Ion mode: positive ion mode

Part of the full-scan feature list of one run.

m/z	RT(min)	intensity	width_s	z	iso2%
273.955	0.07	1.5e4	2	-	-
177.948	0.08	8.4e3	16	-	-
220.023	0.09	6.6e3	3	-	-
257.972	0.12	6.9e3	2	-	-
220.023	0.21	7.0e3	6	-	-
215.089	0.22	7.6e3	8	-	-
273.955	0.27	1.5e4	4	-	-
220.023	0.27	7.0e3	2	-	-
203.222	0.28	2.1e4	2	1	-
146.162	0.29	2.6e4	2	-	-
129.135	0.29	2.3e4	2	1	-
112.109	0.29	2.0e4	2	1	-
187.054	0.30	2.6e4	2	1	14
257.975	0.30	2.2e4	2	-	-
245.231	0.30	8.6e3	2	-	-
145.006	0.30	7.9e3	1	-	-
168.022	0.30	7.5e3	2	-	-
241.999	0.31	8.8e4	1	1	23
123.038	0.31	5.7e4	2	1	14
223.987	0.31	5.4e4	1	1	-
111.007	0.31	3.3e4	2	-	-
151.033	0.31	3.0e4	2	1	14
82.012	0.31	2.8e4	2	-	-
169.044	0.31	1.8e4	1	-	-
239.966	0.31	1.8e4	2	-	-
198.938	0.31	1.6e4	2	-	-
301.035	0.31	1.5e4	1	-	-
146.026	0.31	1.4e4	2	-	-
126.996	0.31	9.7e3	2	-	-
323.090	0.31	9.4e3	2	1	-
262.007	0.31	9.1e3	2	-	-
341.098	0.31	7.8e3	1	-	-
168.563	0.31	7.2e3	2	-	-
300.074	0.31	6.9e3	2	-	-
109.075	0.31	6.1e4	2	-	-
95.057	0.31	5.2e4	2	1	-
126.100	0.31	4.3e4	2	1	-
204.132	0.31	2.4e4	1	-	-
234.141	0.31	1.7e4	2	-	-
261.153	0.31	1.3e4	1	-	-
216.947	0.31	7.4e3	2	-	-
147.111	0.32	5.9e4	1	-	-
84.078	0.32	2.8e4	1	-	-
304.894	0.32	2.9e4	1	-	-
191.075	0.32	2.6e4	2	-	-
436.944	0.32	1.6e4	1	-	-
459.100	0.32	1.3e4	1	-	-
556.943	0.32	1.2e4	1	-	-
169.092	0.32	9.5e3	1	-	-
358.999	0.33	7.4e4	1	1	-
374.971	0.33	6.6e4	1	-	-
320.868	0.33	6.1e4	1	-	-
336.842	0.33	4.8e4	1	-	-
343.025	0.33	2.5e4	1	-	-
578.936	0.33	2.2e4	1	-	-
291.012	0.33	2.1e4	2	-	-
510.951	0.33	2.0e4	1	-	-
188.173	0.33	1.7e4	2	-	-
472.816	0.33	1.3e4	1	-	-
376.972	0.33	1.2e4	2	-	-
456.843	0.33	9.6e3	1	-	-
189.158	0.33	9.5e3	2	-	-
556.778	0.33	7.7e3	1	-	-
540.810	0.33	7.1e3	2	-	-
662.897	0.33	6.7e3	1	-	-
258.896	0.33	9.2e4	1	-	-
235.056	0.33	7.8e4	2	-	-
410.849	0.33	7.3e4	1	-	-
442.794	0.33	6.3e4	1	-	-
478.836	0.33	6.1e4	1	-	-
208.883	0.33	5.6e4	1	-	-
526.756	0.33	4.5e4	1	-	-
358.834	0.33	4.5e4	1	-	-
292.844	0.33	3.7e4	1	-	-
578.775	0.33	3.3e4	1	-	-
342.860	0.33	2.9e4	1	-	-
216.014	0.33	2.8e4	1	-	-
496.809	0.33	2.8e4	1	-	-
428.822	0.33	2.7e4	1	-	-
124.920	0.33	2.5e4	1	-	-
662.733	0.33	2.1e4	1	-	-
444.796	0.33	2.0e4	1	-	-
528.757	0.33	1.9e4	1	-	-
390.946	0.33	1.8e4	1	-	-
306.984	0.33	1.8e4	1	-	-
594.745	0.33	1.7e4	1	-	-
730.726	0.33	1.7e4	1	-	-
387.005	0.33	1.4e4	1	-	-
678.707	0.33	1.1e4	1	-	-
284.133	0.33	1.0e4	2	-	-
219.080	0.33	8.6e3	1	-	-
233.984	0.33	6.9e3	1	-	-
255.893	0.34	7.2e4	1	-	-
239.918	0.34	6.8e4	1	-	-
231.988	0.34	5.5e4	2	-	-
151.950	0.34	4.0e4	1	-	-
303.898	0.34	2.2e4	1	-	-
212.850	0.34	4.6e4	1	-	-
203.930	0.34	3.3e4	1	-	-
196.876	0.34	2.5e4	1	-	-
213.073	0.34	2.2e4	2	-	-
217.937	0.34	1.2e4	1	-	-
156.883	0.34	7.0e3	1	-	-
296.065	0.35	8.5e4	1	-	-
203.051	0.35	5.2e4	1	-	-
158.089	0.35	3.8e4	1	-	-
366.900	0.35	3.6e4	1	-	-
185.956	0.35	2.9e4	2	-	-
278.983	0.35	2.4e4	2	-	-
162.952	0.35	1.6e4	1	-	-
527.886	0.35	1.5e4	1	-	-
321.890	0.35	1.1e4	1	-	-
263.012	0.35	1.0e4	2	-	-
280.092	0.35	1.0e4	2	-	-
246.177	0.35	9.2e3	2	-	-
468.892	0.35	8.7e3	2	-	-
157.105	0.35	7.4e3	1	-	-
348.929	0.35	7.1e4	2	-	-
137.068	0.35	5.3e4	2	-	-
156.074	0.35	4.1e4	1	-	-
495.929	0.35	3.6e4	1	-	-
332.955	0.35	3.6e4	1	-	-
206.054	0.35	3.4e4	2	-	-
110.069	0.35	3.1e4	1	-	-
304.161	0.35	2.5e4	1	1	-
290.144	0.35	2.3e4	2	-	-
399.142	0.35	1.8e4	2	-	-
374.096	0.35	1.7e4	1	-	-
350.927	0.35	1.6e4	2	-	-
169.983	0.35	1.6e4	2	-	-
479.954	0.35	1.6e4	1	-	-
658.899	0.35	1.5e4	1	-	-
369.025	0.35	1.4e4	1	-	-
170.090	0.35	1.0e4	2	-	-
333.184	0.35	1.0e4	2	-	-
497.925	0.35	8.7e3	1	-	-
301.187	0.35	8.0e3	1	-	-
404.215	0.35	7.1e3	1	-	-
660.896	0.35	6.9e3	1	-	-
241.029	0.36	6.9e4	2	-	-
414.002	0.36	3.9e4	1	-	-
773.080	0.36	3.4e4	1	-	-
539.025	0.36	3.3e4	1	-	-
811.035	0.36	2.5e4	1	-	-
435.987	0.36	2.1e4	1	-	-
430.003	0.36	1.9e4	1	-	-
124.997	0.36	1.4e4	1	-	-
367.140	0.36	1.3e4	2	-	-
473.942	0.36	1.3e4	1	-	-
523.049	0.36	1.2e4	1	-	-
288.983	0.36	1.2e4	1	-	-
260.169	0.36	1.1e4	2	-	-
398.028	0.36	1.0e4	2	-	-
848.988	0.36	9.0e3	1	-	-
163.972	0.36	8.9e3	1	-	-
413.118	0.36	8.4e3	2	-	-
467.964	0.36	7.6e3	2	-	-
148.058	0.36	9.7e4	2	1	-
527.074	0.36	6.3e4	2	1	7
344.083	0.36	5.5e4	2	1	-
84.042	0.36	4.0e4	2	-	-
511.094	0.36	3.8e4	3	1	-
126.019	0.36	3.7e4	2	-	-
159.074	0.36	2.2e4	1	-	-
298.991	0.36	1.6e4	2	-	-
340.019	0.36	1.5e4	2	-	-
102.052	0.36	1.3e4	2	-	-
283.017	0.36	1.2e4	2	-	-
386.959	0.36	9.2e3	2	-	-
114.063	0.37	3.5e4	2	-	-
381.078	0.37	2.8e4	2	-	-
370.073	0.37	1.6e4	2	-	-
255.062	0.37	1.4e4	2	-	-
408.996	0.37	6.7e3	1	-	-
549.055	0.37	6.6e3	2	-	-
261.100	0.37	2.2e4	2	-	-
178.140	0.37	2.1e4	2	-	-
543.133	0.37	1.5e4	2	1	-
90.053	0.38	9.8e4	2	1	-
146.115	0.38	7.9e4	2	-	-
465.051	0.38	7.3e4	2	1	15
129.063	0.38	3.7e4	2	-	-
449.076	0.38	2.4e4	2	-	-
298.051	0.38	1.8e4	2	-	-
332.095	0.38	1.0e4	2	-	-
138.053	0.38	8.9e3	2	-	-
116.069	0.38	9.4e4	2	1	-
705.185	0.38	6.0e4	2	-	-
689.211	0.38	3.3e4	2	1	-
102.089	0.38	1.8e4	1	-	-
228.975	0.38	1.2e4	2	-	-
141.063	0.38	9.8e3	1	-	-
707.189	0.38	7.9e3	2	-	-
247.041	0.39	3.1e4	2	-	-
362.013	0.39	2.3e4	2	-	-
230.094	0.39	1.8e4	1	-	-
324.053	0.39	1.6e4	3	1	-
263.015	0.39	1.6e4	3	-	-
403.084	0.39	1.5e4	2	-	-
346.038	0.39	1.5e4	2	-	-
345.218	0.39	1.4e4	1	1	-
319.139	0.39	1.1e4	2	-	-
461.271	0.39	1.1e4	2	-	-
375.220	0.39	1.1e4	2	-	-
415.048	0.39	1.0e4	3	-	-
343.207	0.39	1.0e4	2	-	-
329.191	0.39	9.4e3	2	-	-
231.095	0.39	9.0e3	2	-	-
431.042	0.39	8.9e3	2	-	-
360.226	0.39	8.4e3	3	-	-
314.081	0.39	8.3e3	3	-	-
386.237	0.39	7.9e3	2	-	-
217.116	0.39	7.5e3	2	-	-
369.245	0.39	7.2e3	2	1	-
171.074	0.39	7.1e3	1	-	-
229.118	0.40	5.9e4	1	-	-
152.055	0.40	5.6e4	2	1	-
348.069	0.40	5.1e4	2	-	-
112.048	0.40	3.1e4	2	-	-
136.059	0.40	2.3e4	2	-	-
188.125	0.40	2.0e4	2	1	-
187.106	0.40	2.0e4	2	-	-
327.065	0.40	1.8e4	2	-	-
361.184	0.40	1.6e4	2	1	38
176.036	0.40	1.5e4	2	-	-
338.182	0.40	1.1e4	2	-	-
330.060	0.40	1.0e4	2	-	-
373.219	0.40	9.2e3	1	-	-
402.237	0.40	9.1e3	2	-	-
234.905	0.40	8.1e3	5	-	-
385.129	0.40	7.6e3	2	-	-
310.177	0.40	7.3e3	2	-	-
303.201	0.40	7.0e3	2	-	-
246.180	0.40	1.4e4	2	-	-
223.032	0.40	1.3e4	3	-	-
275.933	0.40	1.0e4	5	-	-
139.047	0.40	9.5e3	2	-	-
173.089	0.40	8.2e3	2	-	-
172.131	0.40	7.7e3	1	-	-
192.157	0.40	6.8e3	2	-	-
192.029	0.41	1.1e4	2	-	-
275.936	0.41	8.6e3	3	-	-
204.380	0.41	8.3e3	1	-	-
193.928	0.41	1.2e4	10	-	-
261.944	0.41	7.0e3	5	-	-
205.986	0.41	6.8e3	4	-	-
136.929	0.42	3.9e4	9	-	-
270.952	0.42	8.8e3	3	-	-
161.978	0.42	1.2e4	8	-	-
204.994	0.43	1.7e4	8	-	-
195.966	0.44	2.4e4	9	-	-
265.020	0.44	7.6e3	5	-	-
218.980	0.45	1.4e4	8	-	-
169.034	0.46	1.3e4	5	-	-
270.949	0.47	8.4e3	2	-	-
431.041	0.47	7.8e3	5	-	-
646.039	0.47	1.2e4	9	-	-
156.039	0.51	9.9e3	7	-	-
110.006	0.51	2.0e4	7	-	-
128.948	0.51	1.7e4	8	-	-
192.030	0.52	1.0e4	2	-	-
279.093	0.52	6.5e4	3	-	-
316.053	0.52	4.0e4	1	-	-
88.951	0.52	3.0e4	2	-	-
140.998	0.52	2.2e4	1	-	-
273.954	0.52	1.4e4	1	-	-
152.055	0.53	5.6e4	2	1	-
160.131	0.53	1.7e4	2	1	-
223.032	0.53	1.7e4	3	-	-
174.037	0.53	8.3e3	2	-	-
201.050	0.53	8.2e3	2	-	-
285.003	0.53	8.1e3	3	-	-
336.976	0.53	7.8e3	2	-	-
277.100	0.53	7.6e3	2	-	-
329.030	0.53	6.9e3	2	-	-
327.066	0.54	2.0e4	2	-	-
196.986	0.54	1.4e4	2	-	-
113.034	0.54	8.3e4	1	-	-
186.112	0.54	4.0e4	2	1	-
112.050	0.54	3.8e4	2	-	-
139.049	0.54	2.4e4	2	-	-
348.069	0.54	2.2e4	2	-	-
371.112	0.54	1.7e4	2	-	-
324.058	0.54	1.6e4	2	-	-
247.041	0.54	8.6e3	4	-	-
346.036	0.54	8.4e3	2	-	-
254.001	0.54	8.3e3	3	-	-
364.065	0.55	1.1e4	2	-	-
361.180	0.55	9.8e3	2	-	-
110.011	0.55	3.8e4	2	-	-
152.002	0.55	3.7e4	2	1	-
201.007	0.55	3.7e4	2	1	-
237.027	0.55	3.2e4	2	-	-
226.961	0.55	3.2e4	3	-	-
110.974	0.55	3.0e4	3	-	-
170.012	0.55	2.8e4	3	-	-
128.985	0.55	2.3e4	2	-	-
309.048	0.55	1.7e4	3	-	-
203.040	0.55	1.5e4	2	-	-
304.956	0.55	8.1e3	3	-	-
154.034	0.55	8.0e3	3	-	-
113.963	0.56	3.3e4	168	1	4
297.013	0.56	2.6e4	2	-	-
188.022	0.56	2.4e4	3	-	-
136.023	0.56	1.9e4	3	-	-
252.988	0.56	1.8e4	2	-	-
375.010	0.56	1.2e4	2	-	-
315.023	0.56	1.0e4	2	-	-
343.020	0.56	7.4e3	2	-	-
145.048	0.56	1.1e4	2	-	-
204.380	0.56	8.7e3	1	-	-
346.997	0.57	1.5e4	3	-	-
134.116	0.57	1.1e4	3	-	-
302.972	0.57	8.2e3	3	-	-
338.181	0.57	7.7e3	3	-	-
150.057	0.57	5.1e4	2	1	-
96.043	0.57	7.6e3	2	-	-
265.023	0.58	3.3e4	4	-	-
302.967	0.58	7.5e3	3	-	-
324.044	0.59	1.4e4	2	1	6
205.021	0.59	2.3e4	3	-	-
160.027	0.59	9.3e3	3	-	-
110.034	0.60	4.9e4	2	-	-
272.967	0.60	3.2e4	3	-	-
193.002	0.60	2.8e4	3	-	-
408.999	0.60	2.5e4	2	-	-
311.030	0.60	2.3e4	2	1	-
156.019	0.60	1.4e4	2	2	-
300.007	0.60	1.2e4	3	1	14
120.018	0.60	1.2e4	3	-	-
401.062	0.60	7.2e3	2	1	-
341.058	0.60	6.6e3	2	-	-
357.036	0.60	3.1e4	2	1	-
374.027	0.60	2.3e4	2	1	-
237.989	0.60	2.3e4	2	-	-
295.063	0.60	1.3e4	3	-	-
236.970	0.60	1.1e4	2	-	-
108.513	0.60	9.4e3	3	-	-
138.668	0.60	9.2e3	2	-	-
239.006	0.60	8.0e3	3	-	-
94.039	0.60	7.6e3	3	-	-
433.040	0.60	6.9e3	2	-	-
499.027	0.61	1.2e4	3	1	-
117.518	0.61	1.1e4	3	-	-
332.075	0.62	7.6e3	3	-	-
404.016	0.63	1.3e4	4	-	-
166.074	0.63	6.8e3	3	-	-
347.022	0.64	1.2e4	4	-	-
213.014	0.64	8.6e3	3	-	-
422.026	0.64	6.9e3	5	-	-
229.155	0.64	1.4e4	4	-	-
282.119	0.66	1.9e4	3	1	-
202.516	0.67	9.2e3	5	1	-
150.077	0.67	6.8e3	3	-	-
223.032	0.68	1.1e4	5	-	-
250.090	0.68	9.9e3	3	-	-
258.031	0.68	7.4e3	2	-	-
255.006	0.68	6.6e3	5	-	-
130.050	0.68	4.4e4	3	-	-
236.992	0.68	3.2e4	4	-	-
269.529	0.68	8.7e3	3	2	-
258.035	0.68	7.6e3	3	-	-
167.995	0.68	7.4e3	4	-	-
136.061	0.69	3.5e4	4	-	-
232.013	0.69	1.1e4	4	-	-
227.035	0.69	6.8e3	2	-	-
84.043	0.69	6.7e3	4	-	-
241.153	0.70	1.3e4	5	-	-
273.038	0.70	7.9e3	4	-	-
248.149	0.71	5.7e4	6	-	-
249.149	0.73	6.7e3	7	-	-
128.950	0.74	2.0e4	170	-	-
249.152	0.74	6.7e3	5	-	-
202.180	0.76	5.9e4	4	1	-
218.151	0.80	6.8e3	14	-	-
218.148	0.82	6.8e3	9	-	-
152.056	0.83	9.0e4	8	-	-
261.057	0.83	5.7e4	8	1	-
346.019	0.83	9.7e3	7	-	-
380.994	0.83	8.4e3	7	1	-
162.529	0.83	1.6e4	6	2	-
313.051	0.83	1.5e4	6	1	20
364.063	0.83	1.4e4	9	-	-
203.006	0.83	1.2e4	4	-	-
347.038	0.83	8.7e3	6	-	-
196.987	0.83	7.7e3	7	-	-
210.017	0.83	7.3e3	6	-	-
329.031	0.84	8.4e4	6	1	-
113.034	0.84	3.6e4	6	-	-
171.535	0.84	2.5e4	6	-	-
269.160	0.84	2.0e4	3	-	-
264.048	0.84	1.1e4	4	-	-
192.007	0.84	9.9e3	6	-	-
464.096	0.85	8.2e3	3	1	-
283.024	0.86	1.0e4	5	-	-
119.048	0.86	9.7e4	4	1	-
147.044	0.86	8.6e4	4	1	1
91.053	0.86	2.9e4	4	1	-
293.053	0.86	9.4e3	4	1	-
204.062	0.86	8.4e3	4	-	-
